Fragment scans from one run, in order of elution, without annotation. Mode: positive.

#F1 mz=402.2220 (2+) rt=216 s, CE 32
++++ [above 70% of base peak]:
402.222
+++ [30-70%]:
345.680,74.060
++ [10-30%]:
346.181,287.177,230.635,222.656,203.102,166.114,84.044,70.065
+ [below 10%]:
556.320,380.210,323.667,287.678,231.096,185.092,175.119,168.065,159.076,141.066,140.069,115.087,112.087,102.055,86.096,60.056,56.050

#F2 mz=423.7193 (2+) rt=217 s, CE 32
++++ [above 70% of base peak]:
423.720,392.192,110.071
+++ [30-70%]:
415.198,414.716,414.202,402.189,384.157,374.176,358.656,129.103,84.081,84.045,72.081,70.065
++ [10-30%]:
401.181,383.174,375.151,374.674,367.182,337.138,229.581,159.076,112.087,106.051,102.055,88.040,86.096

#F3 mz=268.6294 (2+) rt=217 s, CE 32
++++ [above 70% of base peak]:
351.697,84.044
+++ [30-70%]:
295.156,287.178,74.060,56.050
++ [10-30%]:
352.200,343.187,342.694,313.172,295.659,287.678,286.649,286.150,230.635,222.655,166.115,112.087,102.056,86.096,70.065
+ [below 10%]:
308.145,288.199,203.104,185.093,175.120,167.082,115.087

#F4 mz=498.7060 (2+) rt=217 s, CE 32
++++ [above 70% of base peak]:
70.065
+++ [30-70%]:
129.102,110.071
++ [10-30%]:
492.570,461.549,84.081,84.044
+ [below 10%]:
699.332,698.830,698.339,691.819,689.818,681.322,492.905,476.196,216.097,209.092,185.092,181.059,157.098,105.066,101.071,86.097

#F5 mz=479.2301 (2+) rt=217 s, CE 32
++++ [above 70% of base peak]:
479.230
+++ [30-70%]:
253.093,110.071
++ [10-30%]:
705.366,590.344,470.724,470.226,462.244,421.717,415.183,236.066,235.082,225.098,84.081,84.044
+ [below 10%]:
577.276,422.220,406.178,368.121,180.076,175.119,166.060,147.077,136.087,136.076,130.047,129.102,87.055

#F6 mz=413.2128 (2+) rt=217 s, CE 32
++++ [above 70% of base peak]:
413.212
++ [10-30%]:
347.665
+ [below 10%]:
803.426,673.330,672.336,630.318,573.338,404.720,404.207,392.194,391.695,391.196,357.172,356.672,348.166,334.660,326.657,288.203,271.182,253.077,231.098,203.102,175.118,115.087,112.087,110.071,84.080,70.065

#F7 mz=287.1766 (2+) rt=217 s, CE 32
++++ [above 70% of base peak]:
287.177
+++ [30-70%]:
230.635
++ [10-30%]:
231.136,222.657,221.630,112.087,86.096,84.044,70.065
+ [below 10%]:
278.667,278.171,272.172,269.124,257.652,249.145,248.647,225.646,222.123,209.093,192.106,181.097,175.118,166.114,154.062,115.087,102.055,71.049

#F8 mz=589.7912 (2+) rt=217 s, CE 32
++++ [above 70% of base peak]:
589.790
+++ [30-70%]:
581.279
++ [10-30%]:
581.778,187.144
+ [below 10%]:
778.328,777.849,776.339,775.849,584.273,572.271,545.291,532.773,518.905,517.564,467.220,215.140,188.147,175.071,147.076,129.102,129.066,112.051,110.071,102.055,101.072,86.097,84.081,84.045

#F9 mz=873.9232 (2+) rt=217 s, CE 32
++++ [above 70% of base peak]:
873.913
++ [10-30%]:
767.353,766.861,187.144
+ [below 10%]:
1533.672,1532.672,1220.532,865.915,865.408,864.911,834.400,810.364,809.870,767.832,758.838,758.347,757.862,703.298,702.813,694.299,693.805,627.767,332.190,261.154,215.141,157.097,142.123,129.102

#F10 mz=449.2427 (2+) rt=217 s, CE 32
++++ [above 70% of base peak]:
110.072
+++ [30-70%]:
449.247,399.708,237.135,166.060,129.103,84.081,84.044
++ [10-30%]:
717.263,661.355,491.237,441.197,426.660,400.213,302.814,220.107,216.135,209.140,187.143,147.077,130.051,106.870,102.053,101.071,72.081,70.065,63.875
+ [below 10%]:
72.028

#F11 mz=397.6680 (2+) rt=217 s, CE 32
++++ [above 70% of base peak]:
397.668
+++ [30-70%]:
129.103,110.072
++ [10-30%]:
383.154,262.140,239.148,227.067,147.075,130.050,115.088,112.087,101.071,84.081,84.045,72.081,70.065,65.181
+ [below 10%]:
355.153,284.085,278.121,240.141,189.605,92.451,86.096

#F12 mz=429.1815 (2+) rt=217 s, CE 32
++++ [above 70% of base peak]:
407.169
+++ [30-70%]:
363.142,110.071
++ [10-30%]:
529.263,423.861,407.670,406.666,389.159,320.610,112.087,88.039,84.045,70.065
+ [below 10%]:
429.186,423.529,418.181,398.656,394.845,389.654,377.156,363.645,341.619,305.131,253.094,152.057,129.103,87.055,84.081

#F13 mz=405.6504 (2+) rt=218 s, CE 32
++++ [above 70% of base peak]:
405.649,396.644
+++ [30-70%]:
397.146,339.130,277.168,276.167,110.071,84.081,70.065
++ [10-30%]:
768.612,397.641,388.131,348.138,339.629,330.621,330.128,253.096,252.083,217.512,187.143,130.065,129.102,115.087,112.087,88.040,87.055,84.045,72.081

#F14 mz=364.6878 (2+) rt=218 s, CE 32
++++ [above 70% of base peak]:
364.688
+++ [30-70%]:
308.145
++ [10-30%]:
347.035,308.648,112.087,70.065
+ [below 10%]:
441.170,343.187,342.695,335.161,326.160,288.201,286.153,273.048,266.076,255.042,222.656,175.120,166.114,155.045,115.086,110.072,102.054,95.060,86.096,84.045,71.049

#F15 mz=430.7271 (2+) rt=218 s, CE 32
++++ [above 70% of base peak]:
129.102
+++ [30-70%]:
147.077,130.050
++ [10-30%]:
234.109,157.097,152.056,101.071,84.081,84.044,72.081,70.065
+ [below 10%]:
704.353,687.338,576.303,454.226,355.163,352.685,343.679,240.137,239.152,217.083,110.072,60.045

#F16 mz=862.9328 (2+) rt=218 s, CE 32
++++ [above 70% of base peak]:
862.927
+++ [30-70%]:
755.871
++ [10-30%]:
756.359,187.144
+ [below 10%]:
1510.695,1052.471,854.912,854.423,853.913,812.440,756.846,747.853,747.359,746.867,683.309,675.384,442.186,332.195,295.140,261.156,258.108,226.119,216.099,215.138,185.092,157.098,147.113,129.102

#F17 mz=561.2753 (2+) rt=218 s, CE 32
++++ [above 70% of base peak]:
147.076
+++ [30-70%]:
130.050
++ [10-30%]:
975.479,362.164,218.114,129.102,101.071,84.081,84.044
+ [below 10%]:
976.473,760.371,561.278,275.136,240.098,216.138,201.087,145.062,129.066,102.055

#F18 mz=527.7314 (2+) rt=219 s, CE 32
++++ [above 70% of base peak]:
200.140,110.071
+++ [30-70%]:
827.328,88.040,86.097
++ [10-30%]:
828.332,527.734,518.737,244.093,228.134,213.100,183.113,155.119,129.102,101.071,84.081,84.044
+ [below 10%]:
650.083,584.239,519.223,505.968,211.108,187.144,141.102,138.091,133.060,129.068,87.055

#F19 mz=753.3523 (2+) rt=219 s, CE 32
++++ [above 70% of base peak]:
753.357,646.285
+++ [30-70%]:
646.786,187.144
++ [10-30%]:
1291.555,110.072
+ [below 10%]:
637.775,637.282,607.286,572.762,470.235,428.180,276.156,215.141,195.088,167.092,157.098,142.124,129.103

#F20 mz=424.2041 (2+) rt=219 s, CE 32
++++ [above 70% of base peak]:
129.102,110.071,84.044,72.081
+++ [30-70%]:
414.708,392.184,262.144,159.078,141.064,102.055,101.071,86.096,84.081,70.065
++ [10-30%]:
415.190,91.478

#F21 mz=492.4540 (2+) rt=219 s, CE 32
++++ [above 70% of base peak]:
110.071
++ [10-30%]:
253.089,209.138,136.076,129.102,84.081,84.045,70.065
+ [below 10%]:
406.757,142.078

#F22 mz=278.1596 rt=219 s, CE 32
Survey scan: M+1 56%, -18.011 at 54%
++++ [above 70% of base peak]:
260.149,214.143
+++ [30-70%]:
242.139
++ [10-30%]:
234.023,232.154,196.134,145.074,86.097
+ [below 10%]:
261.891,260.209,233.182,219.874,205.989,140.108,98.097,90.948

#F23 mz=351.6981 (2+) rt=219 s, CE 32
++++ [above 70% of base peak]:
351.698
+++ [30-70%]:
295.156
++ [10-30%]:
287.179,84.044
+ [below 10%]:
343.186,342.692,314.189,313.169,295.659,290.167,288.202,287.676,286.643,286.150,230.636,222.656,195.076,193.133,175.120,166.115,129.103,115.086,112.087,110.071,102.055,86.096,84.081,70.065

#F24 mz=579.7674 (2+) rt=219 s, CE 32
++++ [above 70% of base peak]:
110.072
+++ [30-70%]:
762.854,579.764,564.294,508.914,187.145,129.103,86.096,84.080
++ [10-30%]:
443.968,113.409

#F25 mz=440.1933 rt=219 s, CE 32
++++ [above 70% of base peak]:
136.076,129.103,110.072,86.096,84.045
+++ [30-70%]:
276.142,128.059,84.081

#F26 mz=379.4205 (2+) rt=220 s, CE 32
++++ [above 70% of base peak]:
70.065
+++ [30-70%]:
129.102,110.072,84.081,84.045
++ [10-30%]:
147.113,105.067,102.055,101.071,60.045
+ [below 10%]:
427.395,153.847,75.934,60.676

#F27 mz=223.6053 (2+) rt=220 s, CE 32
++++ [above 70% of base peak]:
226.043,207.032
+++ [30-70%]:
227.022,209.011,156.077
++ [10-30%]:
208.033,129.102,110.071,84.081,84.044,56.050
+ [below 10%]:
319.140,301.130,299.114,240.134,228.022,225.147,210.013,174.954,86.096,58.065,56.257

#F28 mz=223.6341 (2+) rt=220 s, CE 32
++++ [above 70% of base peak]:
226.044,207.032
+++ [30-70%]:
227.022,156.077
++ [10-30%]:
209.012,208.033,129.103,110.071,84.044,56.050
+ [below 10%]:
319.140,301.127,299.112,240.134,228.022,210.012,206.115,191.004,84.081,58.065,56.257

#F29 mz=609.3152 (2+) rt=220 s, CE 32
++++ [above 70% of base peak]:
609.315
++ [10-30%]:
172.071,129.102
+ [below 10%]:
947.497,819.443,691.338,601.308,600.801,576.310,552.306,512.239,477.242,465.740,465.237,390.210,271.139,254.113,240.136,239.151,226.118,216.098,187.145,187.108,144.077,127.051,101.071,84.081,84.045

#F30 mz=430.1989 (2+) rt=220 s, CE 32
++++ [above 70% of base peak]:
156.077,129.102,110.072
+++ [30-70%]:
147.076,130.050,101.071,84.044
++ [10-30%]:
704.362,576.285,234.106,228.133,200.139,157.098,136.077,102.054,88.039,86.097,84.081,72.080,70.065,60.045
+ [below 10%]:
407.668,302.788,183.112,152.057,133.060,129.068,87.056

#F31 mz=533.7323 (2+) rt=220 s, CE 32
++++ [above 70% of base peak]:
110.071
+++ [30-70%]:
484.744
++ [10-30%]:
650.307,649.808,533.735,485.242,479.563,479.234,301.129,195.085,166.060,136.075,129.103
+ [below 10%]:
600.776,600.268,527.904,476.229,392.707,349.108,284.102,273.133,253.092,228.113,209.139,102.055,84.080,84.044,74.060

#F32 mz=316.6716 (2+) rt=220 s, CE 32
++++ [above 70% of base peak]:
187.109
+++ [30-70%]:
203.050,199.091,84.044,74.060,72.081,70.065,60.044
++ [10-30%]:
531.281,423.722,416.262,414.716,369.673,359.190,358.171,302.058,290.483,227.083,188.110,156.049,129.066,113.959,102.037,100.021,84.080,82.489,56.049,54.706

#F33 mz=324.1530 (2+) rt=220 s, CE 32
++++ [above 70% of base peak]:
433.205,187.108
+++ [30-70%]:
209.056,196.061,116.070,70.065
++ [10-30%]:
434.218,415.194,237.424,234.561,219.867,203.659,181.060,142.087,130.050,127.087,110.071,102.055,88.040,84.044,72.081,54.184,50.571
+ [below 10%]:
106.376

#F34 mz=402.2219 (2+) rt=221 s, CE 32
++++ [above 70% of base peak]:
402.223
+++ [30-70%]:
345.679
++ [10-30%]:
74.060
+ [below 10%]:
556.329,384.707,380.212,346.179,336.674,323.672,287.679,287.178,230.635,222.657,219.113,203.103,175.121,166.115,156.077,140.071,136.077,129.101,115.086,112.087,110.072,102.055,86.096,84.045,70.065

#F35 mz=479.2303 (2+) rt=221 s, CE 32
++++ [above 70% of base peak]:
110.072
+++ [30-70%]:
136.076,84.045
++ [10-30%]:
479.226,474.210,209.139,165.056,130.050,86.096,84.081,72.081
+ [below 10%]:
529.231,474.463,462.951,372.657,253.092,247.107,237.135,182.082,164.119,147.077,129.102,111.074,101.071,88.039,87.055,83.060,70.065

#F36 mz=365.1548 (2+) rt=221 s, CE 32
++++ [above 70% of base peak]:
472.201,371.154,240.098,163.071,129.066,84.044
+++ [30-70%]:
284.119,185.053,102.055,72.081,60.045
++ [10-30%]:
549.228,521.231,504.204,428.178,410.172,392.160,365.152,347.034,341.146,324.119,262.077,241.088,212.102,195.077,147.076,76.039,74.060

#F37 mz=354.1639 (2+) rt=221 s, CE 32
++++ [above 70% of base peak]:
163.071,60.045
+++ [30-70%]:
240.098,72.081
++ [10-30%]:
410.165,392.157,341.146,258.110,212.101,171.077,145.061,129.066,102.055,84.045,76.039
+ [below 10%]:
527.246,428.176,411.161,393.154,359.163,323.135,270.147,241.082,223.071,195.076,187.108,164.075,147.077

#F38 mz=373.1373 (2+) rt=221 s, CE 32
++++ [above 70% of base peak]:
364.132
+++ [30-70%]:
373.133,364.628
++ [10-30%]:
355.618,355.125,342.118,336.120,335.619,327.110,313.609,304.602,84.044,72.081
+ [below 10%]:
365.124,349.128,342.613,333.112,326.616,314.105,308.615,305.100,300.104,292.102,270.089,129.102,110.072,84.081,60.045

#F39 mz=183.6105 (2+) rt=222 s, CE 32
++++ [above 70% of base peak]:
110.072,86.096
+++ [30-70%]:
235.120,166.054,150.965,137.073,105.935,104.964,84.960
++ [10-30%]:
253.129,229.882,202.039,201.920,165.066,156.080,151.966,136.076,132.959,123.946,116.071,105.034,72.938,70.065,69.033
+ [below 10%]:
166.093,99.081,88.968,73.677

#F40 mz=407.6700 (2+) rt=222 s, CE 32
++++ [above 70% of base peak]:
70.065
+++ [30-70%]:
116.071,88.040
++ [10-30%]:
501.242,355.644,140.034,110.072,102.056,87.055,84.045
+ [below 10%]:
307.053,263.111,241.082,156.924,116.492,112.087,70.664

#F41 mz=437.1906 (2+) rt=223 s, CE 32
++++ [above 70% of base peak]:
437.191,136.076
+++ [30-70%]:
110.071,84.044
++ [10-30%]:
470.235,317.153,276.155,195.085,167.091,129.102,102.055,84.081
+ [below 10%]:
428.185,413.214,372.670,358.150,323.184,288.145,266.161,241.081,213.087,178.061,148.060,137.079,130.050,129.068,119.049

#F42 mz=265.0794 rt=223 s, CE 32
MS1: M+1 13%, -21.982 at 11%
++++ [above 70% of base peak]:
265.078,149.033
+ [below 10%]:
234.763,206.995,170.997,139.037,98.975

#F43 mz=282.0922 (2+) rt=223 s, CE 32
++++ [above 70% of base peak]:
300.062
++ [10-30%]:
284.031,84.045
+ [below 10%]:
302.758,301.062,285.009,267.997,267.085,266.018,253.881,162.551,136.076,120.081,110.071,107.050,86.096,84.081,70.065

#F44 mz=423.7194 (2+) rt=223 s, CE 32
++++ [above 70% of base peak]:
110.071
+++ [30-70%]:
423.719,70.065
++ [10-30%]:
529.908,475.554,414.711,156.078,136.076,129.103,111.074,88.039,84.081,84.044,74.060,72.081
+ [below 10%]:
643.800,524.232,415.210,367.174,358.172,301.131,238.132,237.129,209.139,159.078,141.067,101.072,86.096

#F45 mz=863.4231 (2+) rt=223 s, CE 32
++++ [above 70% of base peak]:
863.416
+++ [30-70%]:
756.360
++ [10-30%]:
756.849,187.144
+ [below 10%]:
1512.689,1511.689,854.905,854.405,813.413,790.369,755.854,747.842,747.358,707.829,683.306,676.355,442.194,333.178,295.140,262.139,258.110,241.085,225.100,216.098,157.099,147.113,130.086,129.102

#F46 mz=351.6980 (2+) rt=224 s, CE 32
++++ [above 70% of base peak]:
351.697
+++ [30-70%]:
330.160,295.158,110.072,84.045
++ [10-30%]:
342.696,334.152,286.150,136.076,129.102,102.055,86.096,84.081,70.065
+ [below 10%]:
614.853,336.929,295.771,217.223,194.912

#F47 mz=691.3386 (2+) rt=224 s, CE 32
++++ [above 70% of base peak]:
691.340
++ [10-30%]:
634.798,129.102,110.071
+ [below 10%]:
1172.539,1171.557,956.451,682.827,682.327,647.322,646.814,635.296,626.291,586.275,570.292,433.243,313.149,267.110,258.111,241.083,218.150,216.099,211.145,185.091,183.150,157.098,105.066,101.071

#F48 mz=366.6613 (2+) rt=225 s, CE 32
++++ [above 70% of base peak]:
84.045
+++ [30-70%]:
251.130,200.138,177.566,147.077,130.050,88.039
++ [10-30%]:
359.116,262.105,245.081,244.091,228.133,221.592,211.107,185.056,183.114,168.066,144.561,138.055,133.062,110.071,102.055,101.071,87.056,86.097,85.028,72.080,70.029

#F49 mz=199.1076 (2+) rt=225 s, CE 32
++++ [above 70% of base peak]:
199.108
+++ [30-70%]:
184.969,181.097,163.087,74.096
++ [10-30%]:
247.120,168.975,168.547,144.997,135.092,121.076,110.071,100.076,86.096
+ [below 10%]:
221.104,188.924,183.911,176.082,170.913,153.101,152.971,151.087,145.088,137.071,111.443,111.117,84.045,69.070

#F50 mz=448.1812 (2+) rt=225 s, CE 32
++++ [above 70% of base peak]:
72.081
++ [10-30%]:
564.918,564.590,182.081,165.055,159.077,136.075,110.071,84.045
+ [below 10%]:
559.235,558.911,553.245,526.242,253.094,187.108,187.072,169.098,141.067,129.102,101.071,88.039,87.056

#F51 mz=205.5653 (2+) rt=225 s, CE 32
++++ [above 70% of base peak]:
191.972,190.996,177.957,145.967
+++ [30-70%]:
159.946,127.956
++ [10-30%]:
187.002,173.962,172.987,168.547,163.978,149.024,144.959,141.936,116.053
+ [below 10%]:
192.964,183.552,178.999,176.983,174.547,154.941,152.553,130.944,119.951,116.965,102.949,88.022,83.930

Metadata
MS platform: Thermo Q Exactive HF-X Orbitrap
Preparation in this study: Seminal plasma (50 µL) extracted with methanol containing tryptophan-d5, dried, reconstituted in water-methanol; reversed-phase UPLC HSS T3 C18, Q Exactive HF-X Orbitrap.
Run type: pooled QC
This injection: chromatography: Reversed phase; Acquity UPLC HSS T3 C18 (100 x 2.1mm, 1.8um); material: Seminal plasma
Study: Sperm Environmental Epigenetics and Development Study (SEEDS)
